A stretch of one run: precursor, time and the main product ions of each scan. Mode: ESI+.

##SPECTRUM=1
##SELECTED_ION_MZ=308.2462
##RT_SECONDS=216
m/e       int (%)
-------------------
90.9492   25
109.1007  25
109.1173  29
119.0859  37
122.0587  100
123.0676  29
129.0538  29
135.0706  34
136.0756  73
148.0781  27
165.0517  30
168.9958  27
181.1128  26
184.1057  25
191.0710  26
192.1361  48
193.1201  30
211.1105  27
211.1723  28
219.9718  25
222.1386  25
223.0700  27
223.1414  28
227.9455  28
233.1539  33
245.1942  31
246.1220  25
247.0766  28
257.1966  25
263.1219  27
273.1488  37
273.1812  39
290.2082  46
291.1558  38
291.2007  65
303.2056  26
$$$$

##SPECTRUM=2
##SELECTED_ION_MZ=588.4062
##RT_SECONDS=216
m/e       int (%)
-------------------
91.0516   6
109.0654  7
143.0825  6
144.1284  5
163.0743  9
179.0371  5
188.1145  6
193.0466  6
194.9796  5
207.0598  6
209.1651  6
247.0766  5
249.1091  11
256.0668  6
261.0508  5
265.1388  5
272.1262  6
303.0879  7
309.1131  5
329.0334  6
329.1381  5
337.1541  7
363.1773  11
365.1362  100
366.1429  17
368.7229  5
373.1571  5
377.9888  7
402.8408  7
426.2481  6
485.1960  5
518.5430  6
534.3168  5
557.2985  6
558.5759  5
571.3379  6
$$$$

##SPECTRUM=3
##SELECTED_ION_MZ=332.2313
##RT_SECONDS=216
m/e       int (%)
-------------------
103.0585  7
104.8789  7
105.0342  45
105.0643  6
107.0494  12
125.0671  7
131.0673  6
135.0485  9
145.0848  6
149.0593  100
151.0358  6
156.1186  8
177.0924  6
180.9576  7
181.1128  6
209.0903  6
209.1219  6
215.0458  6
219.1411  7
221.1460  8
222.1563  7
226.1169  7
229.1417  6
249.1435  7
257.1464  8
264.0241  7
277.1773  6
287.1862  8
295.1555  8
295.1945  6
297.1509  12
304.0821  6
314.1736  6
314.2511  8
317.0876  6
330.2427  6
$$$$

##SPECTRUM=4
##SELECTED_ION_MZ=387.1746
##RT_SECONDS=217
m/e       int (%)
-------------------
167.0712  25
177.0550  26
187.0769  15
189.0717  29
191.0822  18
194.0656  18
195.0664  16
205.0637  29
215.0673  22
219.0810  29
231.0789  16
234.0677  28
239.0668  20
247.0768  18
249.0870  21
252.0712  17
277.0841  22
279.0648  15
287.0737  19
293.0843  19
305.0793  45
307.0995  33
308.0995  17
319.0981  30
320.0973  21
333.2041  26
337.1068  100
338.1101  29
339.1228  30
340.1278  18
351.1260  53
351.2229  17
352.1234  15
357.1289  36
369.1339  96
370.1360  21
$$$$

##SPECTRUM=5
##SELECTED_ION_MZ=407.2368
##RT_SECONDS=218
m/e       int (%)
-------------------
105.0317  51
141.0918  34
150.1013  34
171.0307  34
181.1181  31
193.0907  35
194.1087  29
207.1084  29
220.0573  29
223.1174  29
226.1180  35
227.1268  37
231.0295  29
235.0876  35
246.1649  31
251.1274  100
255.1862  35
268.1558  34
273.1884  66
281.0668  29
285.1346  29
294.2268  35
297.2115  32
307.2005  31
313.1418  47
325.2037  29
346.1241  43
349.0784  29
352.1833  29
363.1170  44
371.2171  44
373.1849  29
384.1129  35
391.2060  60
405.1841  82
405.2282  49
$$$$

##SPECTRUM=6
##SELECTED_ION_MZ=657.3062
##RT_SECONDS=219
m/e       int (%)
-------------------
107.0487  9
125.0626  4
133.0648  9
140.0441  4
156.0762  3
157.0612  4
171.1139  5
177.0959  4
181.0495  100
182.0540  11
185.0943  4
191.1073  5
199.0619  7
235.0936  5
249.1497  4
283.0821  8
297.1471  8
302.1228  4
307.0743  4
315.1549  8
321.1460  9
322.1553  4
325.0892  4
337.1101  5
339.1584  5
340.1541  4
340.2034  5
343.1010  26
344.1109  8
415.1425  4
483.2881  4
505.9524  3
581.9573  4
$$$$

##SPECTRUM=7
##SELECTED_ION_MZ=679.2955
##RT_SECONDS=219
m/e       int (%)
-------------------
98.9801   5
105.0744  6
125.0626  6
126.0673  5
129.0663  5
151.1188  5
154.0585  5
181.0497  5
181.1100  5
182.0549  9
211.0670  5
213.1344  6
223.1085  5
237.1160  5
247.1359  5
301.6944  6
327.1930  5
329.0776  5
333.6984  5
334.7015  5
336.9532  5
337.1031  84
338.1072  18
338.9085  5
351.2135  7
365.1358  100
366.1373  16
406.9091  6
451.8278  6
454.7358  5
485.7915  6
527.8928  6
624.1396  6
634.7040  5
675.5471  5
675.7538  6
$$$$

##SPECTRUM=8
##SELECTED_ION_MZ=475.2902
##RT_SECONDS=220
m/e       int (%)
-------------------
115.1101  60
150.0672  53
155.1140  47
165.0542  47
167.1039  51
183.1008  47
209.1205  51
215.1236  92
217.0843  51
220.9636  57
223.1233  64
225.1116  47
235.1058  87
241.1034  49
248.0932  49
249.1451  47
279.2122  64
280.1742  47
283.1521  47
291.1960  49
301.1456  57
302.1020  51
311.0888  51
311.1395  49
344.1956  47
375.2068  49
388.1720  53
397.1188  55
421.2563  57
425.3248  62
437.2655  62
439.2317  68
441.2863  53
461.2254  66
472.2318  100
473.2433  74
$$$$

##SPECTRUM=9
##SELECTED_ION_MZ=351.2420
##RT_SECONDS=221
m/e       int (%)
-------------------
91.0554   21
95.0888   32
105.0703  23
114.1352  27
118.0424  20
133.0756  26
135.1223  23
137.0683  20
169.1017  25
170.1167  21
177.1267  23
179.1062  20
186.0286  21
192.1442  26
193.0907  20
195.1076  20
198.0648  22
215.1361  23
218.0621  23
221.1646  21
227.0966  24
231.1383  20
243.9799  21
263.0847  24
264.1371  24
265.0588  20
272.0982  24
273.1897  23
275.1254  23
275.1980  29
291.1622  22
305.0777  22
337.1576  20
349.1648  57
349.1992  100
349.6655  28
$$$$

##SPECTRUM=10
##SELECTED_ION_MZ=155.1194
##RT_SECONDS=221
m/e       int (%)
-------------------
91.0553   15
93.0732   31
95.0501   9
95.0854   86
96.0903   9
97.9641   13
97.9956   9
99.0441   15
99.0850   12
101.0600  11
107.0847  22
109.1014  100
110.0726  9
110.1032  9
113.0623  29
113.0947  10
113.9645  8
114.0619  9
115.0632  9
119.0846  36
121.1034  10
124.0461  10
125.0568  9
127.1112  32
128.1092  9
132.0867  11
133.0481  9
135.0854  10
137.0966  51
138.1018  8
142.0562  22
143.0159  9
145.0656  15
153.0189  9
153.1320  8
$$$$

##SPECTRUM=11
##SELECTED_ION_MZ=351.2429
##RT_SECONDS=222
m/e       int (%)
-------------------
96.9964   21
100.9900  18
107.0832  24
111.0426  24
127.0761  18
135.0818  21
137.0916  24
149.1553  22
151.0932  23
155.1066  21
157.0888  19
165.0823  27
174.0785  23
175.1136  23
179.1115  19
181.0110  21
183.1008  25
185.1295  21
187.0687  20
196.1038  19
205.0819  19
209.1506  25
213.1228  20
226.0791  18
247.0703  22
263.1202  25
267.1629  21
268.1590  19
274.0876  21
277.0944  20
287.2030  25
293.1297  19
303.0843  21
305.1681  32
349.1604  54
349.1977  100
$$$$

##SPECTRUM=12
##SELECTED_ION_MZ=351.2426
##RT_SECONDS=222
m/e       int (%)
-------------------
92.0599   10
106.0366  9
124.1216  10
129.0222  9
129.0448  10
133.0871  10
151.0984  9
153.0845  10
161.1314  10
165.0133  10
177.0935  10
181.1100  11
185.0456  10
189.0427  9
189.1356  10
195.1054  12
196.0748  9
207.0998  10
209.1362  11
211.1508  11
219.0851  10
223.1323  10
224.0747  9
228.0715  10
235.1272  9
247.1400  11
247.1734  10
259.0596  10
296.0713  10
325.1069  14
326.1007  10
329.0730  10
331.1938  12
332.1856  10
335.3384  11
349.1982  100
$$$$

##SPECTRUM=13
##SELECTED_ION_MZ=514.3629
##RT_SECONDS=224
m/e       int (%)
-------------------
125.0971  7
133.0879  11
155.0741  7
182.1202  7
184.0760  7
191.1177  7
208.0681  7
209.1535  7
215.1274  100
216.1310  18
217.1618  7
241.0695  8
256.9519  7
259.1555  11
267.0663  7
303.1839  18
327.1994  9
341.2088  8
347.2056  14
348.2076  10
391.2313  15
399.1699  12
400.6808  8
415.2407  9
435.2519  12
436.2642  8
479.2853  88
480.2851  31
481.3024  8
497.2101  7
497.2954  69
498.3016  17
499.2946  10
506.8116  8
511.3378  7
512.3427  8
$$$$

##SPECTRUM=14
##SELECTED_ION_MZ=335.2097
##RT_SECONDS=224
m/e       int (%)
-------------------
125.0626  52
137.0637  41
150.0632  48
151.0650  83
152.9795  70
165.0900  46
168.0717  46
179.0716  41
181.0619  52
185.0619  54
190.1267  72
203.1051  50
209.1207  63
225.1355  57
227.1087  48
229.1748  54
230.0364  48
248.1110  57
249.1278  43
251.1024  48
253.0089  57
254.1201  57
259.1749  50
274.1831  52
276.7305  70
278.1280  43
285.0657  41
285.1077  43
295.0595  50
301.1955  54
308.2042  43
315.2210  41
317.2186  43
325.6664  48
333.1638  100
333.2103  61
$$$$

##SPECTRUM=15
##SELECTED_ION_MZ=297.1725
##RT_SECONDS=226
m/e       int (%)
-------------------
105.0358  11
111.0824  12
123.0806  19
127.1132  17
139.0376  10
143.0349  11
143.0658  18
153.0709  10
154.0906  17
158.1072  10
162.0666  12
168.0614  10
180.0787  10
181.1582  10
190.0741  18
197.0614  12
199.0800  17
205.0592  11
209.1178  33
211.0793  23
212.0822  11
213.0910  11
215.0843  18
218.0730  17
223.0723  24
231.0828  14
235.0754  11
237.0919  40
238.0947  12
251.1085  11
257.2472  13
261.1279  15
263.1621  11
264.1178  14
279.1370  100
280.1386  13
$$$$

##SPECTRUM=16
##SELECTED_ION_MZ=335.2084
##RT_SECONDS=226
m/e       int (%)
-------------------
105.0332  94
113.0630  35
118.0791  50
120.0794  89
141.0918  35
142.1020  43
145.1015  35
149.0614  70
150.0641  80
167.0346  35
181.0913  35
183.1331  37
184.0787  46
189.0700  41
193.1183  39
197.1174  35
203.0881  37
237.1160  41
237.1405  37
253.1734  35
272.1688  37
294.1075  37
299.1921  39
305.1612  35
319.1561  39
321.1008  100
333.1651  81
$$$$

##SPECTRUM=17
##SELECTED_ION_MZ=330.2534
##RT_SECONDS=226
m/e       int (%)
-------------------
105.0322  21
107.0503  9
107.0874  7
149.0596  100
149.0947  7
150.0641  12
150.0867  8
153.0578  7
155.1066  7
156.1086  7
158.0647  9
159.0586  9
167.1091  7
174.0811  11
175.0373  7
175.0715  8
178.0780  7
187.1041  7
192.1029  8
198.0732  10
198.1236  7
209.1180  20
215.0574  7
221.0612  7
229.1416  7
230.0967  8
245.0650  8
251.0993  8
254.1202  9
265.1430  9
281.0901  8
293.1761  11
295.1876  36
299.0882  12
303.1306  8
313.1102  8
$$$$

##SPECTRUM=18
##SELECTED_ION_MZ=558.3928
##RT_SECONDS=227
m/e       int (%)
-------------------
95.0529   4
99.0423   7
125.0955  7
127.1025  5
134.0867  4
143.1099  6
177.1110  5
183.0955  5
197.1261  5
203.0541  4
203.0768  5
214.2361  5
215.1283  100
216.1288  10
227.1237  4
259.1543  6
303.1841  7
304.1912  6
309.1685  4
337.0994  7
347.2032  7
350.9458  4
365.1357  8
371.1488  4
371.2294  4
391.2281  8
420.2885  4
435.2524  11
507.2773  5
507.3579  6
523.3124  42
524.3127  16
525.3133  5
541.3196  38
541.9453  4
542.3298  13
$$$$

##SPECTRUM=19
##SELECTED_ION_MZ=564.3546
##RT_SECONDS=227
m/e       int (%)
-------------------
102.0478  28
126.0632  28
129.0968  30
143.1253  30
146.1284  29
211.0874  27
215.1012  27
225.0282  28
225.0954  33
227.1297  28
243.1609  34
249.0494  28
251.1618  27
252.0752  37
272.1689  27
282.0811  30
282.1613  30
286.1797  29
323.0833  45
337.1044  38
354.0985  29
355.1191  100
365.1324  39
366.1429  37
382.1245  35
385.1332  39
399.1422  30
404.1868  29
408.6799  30
433.0810  30
434.7707  28
470.9508  37
484.7888  28
514.0751  28
540.6131  28
562.6761  29
$$$$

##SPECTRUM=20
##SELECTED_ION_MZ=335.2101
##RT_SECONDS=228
m/e       int (%)
-------------------
105.0317  23
119.0447  18
122.0330  20
124.0553  20
124.0819  20
125.0560  19
127.1480  21
138.1062  22
145.0705  20
149.0586  100
150.0644  70
153.0510  23
163.0756  18
169.0889  23
169.1225  21
173.0676  24
176.0806  18
177.0899  38
181.0834  27
193.0964  20
210.0921  30
214.8739  18
217.1238  19
239.0919  19
247.0830  19
257.1277  23
257.2422  19
281.1637  22
281.2204  20
285.0643  25
291.1182  21
315.2001  19
319.2511  24
325.6918  28
333.1699  48
333.2052  36
$$$$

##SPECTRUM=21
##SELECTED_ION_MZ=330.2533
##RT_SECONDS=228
m/e       int (%)
-------------------
97.0650   10
105.0323  18
105.0766  10
113.0631  12
121.0663  10
121.0963  10
123.0431  10
123.0784  10
131.0537  9
137.1290  9
139.0799  9
149.0595  100
149.0941  9
153.1272  9
155.1041  10
157.0964  9
162.0566  10
171.1063  10
172.1690  10
185.0458  10
186.0695  13
191.1041  10
203.1194  13
209.1175  82
209.1548  10
223.1419  10
243.0121  10
244.0484  10
276.1159  12
277.2204  10
293.2057  10
294.1145  10
295.1891  65
296.1946  25
313.1664  10
313.1965  10
$$$$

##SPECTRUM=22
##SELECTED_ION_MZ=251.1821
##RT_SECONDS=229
m/e       int (%)
-------------------
105.0326  37
111.0468  37
121.0997  40
122.1230  34
125.0915  31
127.1098  33
135.1086  29
151.0382  27
151.1091  37
153.0897  40
156.9768  31
165.0875  30
167.0012  30
169.0320  39
177.1242  36
183.1008  29
187.9836  36
189.1111  36
191.1095  31
193.1218  26
215.0808  34
225.1534  27
225.1863  33
228.0836  27
231.0235  27
231.1357  23
232.0491  67
232.0797  26
233.1012  34
233.1513  100
234.1556  33
235.1304  33
240.0704  34
246.2117  34
249.1422  97
249.2094  31
$$$$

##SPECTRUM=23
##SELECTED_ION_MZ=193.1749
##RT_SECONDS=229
m/e       int (%)
-------------------
91.0508   6
96.9905   7
97.0238   7
105.0331  100
106.0353  9
107.0524  9
107.0831  7
108.0834  8
111.0801  7
117.0724  7
122.9703  7
123.0428  25
123.1137  7
133.0705  8
135.1158  49
136.1194  7
137.0956  7
149.1321  6
161.0583  9
174.1022  7
175.0689  7
175.1481  20
176.0779  7
177.0866  10
178.0886  7
191.0738  7
$$$$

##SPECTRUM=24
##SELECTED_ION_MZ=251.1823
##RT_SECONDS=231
m/e       int (%)
-------------------
105.0745  32
109.0654  41
111.0825  32
123.0806  39
135.1155  32
145.0944  32
146.0731  34
147.0311  42
158.0622  42
159.1188  34
165.0977  46
167.1092  42
195.1268  39
197.0170  42
199.0819  32
205.1247  44
207.1343  44
211.0007  42
221.0199  32
221.0701  32
230.0696  41
231.1129  83
232.1370  34
233.1534  46
240.1167  51
249.1059  41
249.1434  100
$$$$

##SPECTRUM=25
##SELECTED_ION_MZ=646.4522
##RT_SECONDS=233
m/e       int (%)
-------------------
107.0505  12
125.0954  28
129.0720  15
129.1020  38
133.0857  14
143.0899  12
169.0993  10
177.0608  11
187.0672  13
197.1176  13
215.1277  100
216.1299  22
231.1658  14
252.0740  10
253.0945  13
281.1938  12
289.1440  10
303.1817  13
328.2048  10
337.1086  27
338.1079  10
358.0810  11
435.2563  11
465.2731  10
466.2900  10
474.2187  10
567.3319  11
569.2227  12
585.3397  11
611.3638  24
612.3693  18
612.7882  11
613.3625  12
629.3768  60
629.5064  11
630.3741  11
$$$$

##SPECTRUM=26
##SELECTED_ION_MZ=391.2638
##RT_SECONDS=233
m/e       int (%)
-------------------
107.0870  4
108.0918  5
111.0805  8
114.1354  4
129.0698  4
129.0939  8
139.0765  4
157.0893  11
163.0554  4
171.1030  7
175.0986  8
185.0486  4
189.1129  10
199.1354  4
203.1281  6
213.1120  7
216.1290  4
217.1397  16
218.0830  4
218.1541  5
227.1285  12
229.1389  4
230.8999  5
231.1238  17
245.1376  25
246.1429  6
254.0919  4
342.6526  5
355.2143  13
356.2142  5
358.2051  4
373.2226  100
374.2241  24
389.1643  4
389.2372  4
391.2654  6
$$$$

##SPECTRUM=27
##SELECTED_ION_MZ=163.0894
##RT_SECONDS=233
m/e       int (%)
-------------------
105.0339  100
106.0366  5
$$$$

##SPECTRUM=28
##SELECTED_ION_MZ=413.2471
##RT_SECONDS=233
m/e       int (%)
-------------------
105.0693  42
108.0856  48
109.0634  48
115.0527  48
141.0886  44
143.0351  50
148.1229  50
165.1208  46
170.0314  50
179.1357  48
191.0681  42
192.0150  46
195.0991  48
198.0147  48
223.1296  44
227.1299  48
229.1118  50
239.1566  44
245.1362  56
247.1487  48
259.1079  60
260.1906  44
294.1487  46
296.1058  94
299.1964  46
306.1348  48
317.2083  54
334.6620  44
341.2261  50
359.0448  52
377.2347  50
379.2488  54
395.1408  44
395.1986  100
411.1587  96
411.2064  52
$$$$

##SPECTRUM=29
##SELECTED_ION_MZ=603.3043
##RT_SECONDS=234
m/e       int (%)
-------------------
107.0551  3
114.0940  3
143.0850  3
167.0707  3
184.1004  3
226.0913  3
229.0877  3
239.1504  4
261.1102  24
262.1119  5
266.0894  5
297.8463  3
312.1788  3
325.2112  3
328.1003  3
355.2048  3
361.1801  3
363.1856  5
365.1363  100
366.1398  44
367.1433  6
373.4147  5
375.1995  3
407.2385  3
409.1023  3
412.6689  3
454.2913  3
505.2869  3
516.2866  3
529.6261  3
585.2817  3
592.9109  3
601.2507  4
601.3622  3
601.7936  4
$$$$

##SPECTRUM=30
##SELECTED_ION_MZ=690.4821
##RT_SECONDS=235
m/e       int (%)
-------------------
93.0315   7
107.0836  8
172.1089  8
201.1338  7
215.1277  100
216.1310  22
219.1411  7
231.1052  7
239.1484  8
263.0946  8
265.1576  8
284.1049  7
328.1901  13
346.1786  8
347.2094  12
349.1982  7
353.2252  7
365.1321  16
366.9727  7
367.2241  11
377.1891  9
424.2064  7
426.2604  7
439.5137  8
456.2807  9
468.2796  9
534.2571  7
567.3500  12
587.7322  9
655.3927  15
656.3997  8
673.4005  31
674.4086  15
675.4077  12
683.1548  7
687.3283  9
$$$$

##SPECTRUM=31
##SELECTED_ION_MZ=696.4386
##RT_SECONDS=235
m/e       int (%)
-------------------
91.0554   89
123.0796  57
125.0960  53
135.1109  55
141.0989  60
197.1482  66
209.0961  53
215.0896  60
246.1400  53
271.1777  64
279.1569  81
280.1011  98
315.6873  60
317.1797  53
351.1840  55
365.1308  62
366.1326  77
380.1721  72
381.1962  87
422.2717  62
423.4574  57
435.8492  62
443.5201  68
477.2756  79
484.9639  55
491.8050  68
507.2771  100
522.6711  60
531.7922  60
567.3548  57
649.3387  57
654.1199  57
659.1943  57
675.3977  60
680.5278  81
694.9363  55
$$$$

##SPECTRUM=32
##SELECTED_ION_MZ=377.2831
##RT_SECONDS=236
m/e       int (%)
-------------------
109.1019  5
113.0588  5
125.0953  18
126.0607  5
133.1075  5
143.1058  25
158.9057  6
181.0860  4
183.0982  7
189.1084  5
203.1281  5
215.1479  5
217.1440  44
218.1469  13
219.1116  4
219.1483  8
233.1559  8
237.1069  5
248.1404  5
251.1655  5
257.1497  5
261.0443  5
261.1109  5
267.1970  6
285.2109  5
287.0919  5
295.1878  5
296.2390  4
305.1370  5
317.1691  5
321.1757  4
321.2826  5
323.2206  7
359.2443  100
360.2475  19
361.2412  6
$$$$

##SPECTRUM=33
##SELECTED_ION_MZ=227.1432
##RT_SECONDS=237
m/e       int (%)
-------------------
105.0338  69
105.0704  35
109.0993  37
110.1039  29
121.1012  42
123.0784  49
129.0558  31
130.0835  29
133.1032  34
137.0963  37
140.0616  29
140.0875  29
145.9289  32
149.0584  100
149.0979  40
150.0624  29
151.0357  38
153.0558  29
157.0291  40
167.1425  29
174.0392  40
174.1415  31
181.0512  31
183.0309  31
189.0232  31
191.1053  32
193.1294  45
197.0114  32
199.1015  35
204.9652  37
205.0990  32
208.1426  57
208.9609  34
209.0989  37
225.1087  42
225.1504  29
$$$$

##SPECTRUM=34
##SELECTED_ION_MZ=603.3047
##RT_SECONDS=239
m/e       int (%)
-------------------
109.1007  4
151.0528  3
178.9979  5
190.0993  3
261.1087  26
270.1357  4
273.1734  4
305.1577  3
331.1031  3
357.1293  3
363.1833  5
365.1360  100
366.1398  20
367.1458  4
368.2152  3
$$$$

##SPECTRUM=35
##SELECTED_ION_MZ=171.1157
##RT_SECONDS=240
m/e       int (%)
-------------------
86.0936   7
91.0545   17
93.0692   13
97.0287   16
97.1021   11
99.0072   12
99.0453   44
100.0473  13
101.0240  54
101.0605  7
102.0282  10
105.0337  13
105.0705  17
107.0851  100
108.0852  7
109.0649  23
109.1007  10
111.0451  40
111.0805  11
113.1243  8
114.1024  7
115.0384  13
123.0797  7
125.0955  45
129.0545  13
131.1036  12
135.0800  19
137.0567  8
137.0963  8
141.0548  10
143.0682  7
143.1086  9
153.0888  14
154.1276  8
155.1116  7
169.0810  10
$$$$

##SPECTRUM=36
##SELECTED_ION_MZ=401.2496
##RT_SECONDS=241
m/e       int (%)
-------------------
117.0896  33
121.0746  34
125.0949  29
129.0741  52
129.0945  29
134.0821  33
145.0967  32
153.0213  29
157.0869  85
162.0666  28
163.0763  44
177.1305  28
178.1151  29
189.1140  41
192.0285  38
209.1046  30
213.1122  88
214.0992  30
218.1033  32
227.1256  100
229.1025  30
238.0891  33
240.1012  34
264.0660  28
265.1689  29
283.1639  48
285.1816  34
294.1518  30
365.1999  29
381.1779  29
383.2038  55
391.2335  33
397.1625  29
399.1342  38
399.2072  33
399.3036  35
$$$$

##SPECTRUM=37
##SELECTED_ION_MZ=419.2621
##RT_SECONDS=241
m/e       int (%)
-------------------
108.0875  7
117.0680  7
121.0728  8
135.0877  8
138.9298  7
157.0875  26
167.0689  7
175.0958  23
178.0965  7
189.1123  13
193.0548  7
201.1406  7
213.1113  60
214.1140  12
215.1285  14
227.0967  8
227.1279  76
228.1297  10
231.1242  100
232.1281  20
244.1042  7
245.1370  85
253.1354  7
261.1087  9
329.2065  8
333.1430  7
347.1754  7
383.2046  52
384.2173  13
399.2374  8
400.3028  8
401.2169  85
402.2196  24
413.1857  7
417.1550  17
417.2131  8
$$$$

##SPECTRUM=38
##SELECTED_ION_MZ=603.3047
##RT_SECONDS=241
m/e       int (%)
-------------------
149.0970  4
199.1351  4
211.1435  3
218.1620  3
255.0941  3
259.1065  4
261.1105  14
262.1120  5
365.1359  100
365.1897  4
366.1420  24
449.3295  3
601.3300  4
$$$$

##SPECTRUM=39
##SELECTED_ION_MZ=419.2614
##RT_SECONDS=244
m/e       int (%)
-------------------
125.0959  8
143.1015  4
157.0869  6
159.0786  4
163.0755  5
171.0993  9
185.1133  5
189.1128  8
203.1815  4
213.1130  41
217.1413  10
227.1291  42
228.1286  17
231.1233  26
232.1233  7
235.1028  5
245.0961  6
245.1384  48
246.1440  8
261.1065  6
278.1180  4
284.1685  5
296.1396  5
299.1788  4
300.1251  4
302.1411  5
303.1419  5
383.2063  19
384.2097  10
386.1300  7
387.1543  5
387.2387  26
401.2170  100
402.2176  17
417.1537  7
417.2447  5
$$$$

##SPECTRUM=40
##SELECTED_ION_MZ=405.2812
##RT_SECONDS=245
m/e       int (%)
-------------------
125.0961  12
143.1081  6
153.0927  4
163.0731  4
171.1023  19
172.1010  5
189.1107  10
190.1131  5
215.0153  3
217.1437  67
218.1449  12
227.1265  28
228.1316  5
235.1516  4
245.1378  93
246.1424  13
247.1405  3
267.0533  3
271.1726  3
295.1892  3
323.1061  4
369.2281  23
370.2321  6
371.2044  4
371.2319  4
387.2387  100
388.2409  22
389.2524  3
403.2172  4
$$$$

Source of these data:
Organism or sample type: Homo sapiens
Acquired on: maXis
Sample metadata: material: skin swab
Title: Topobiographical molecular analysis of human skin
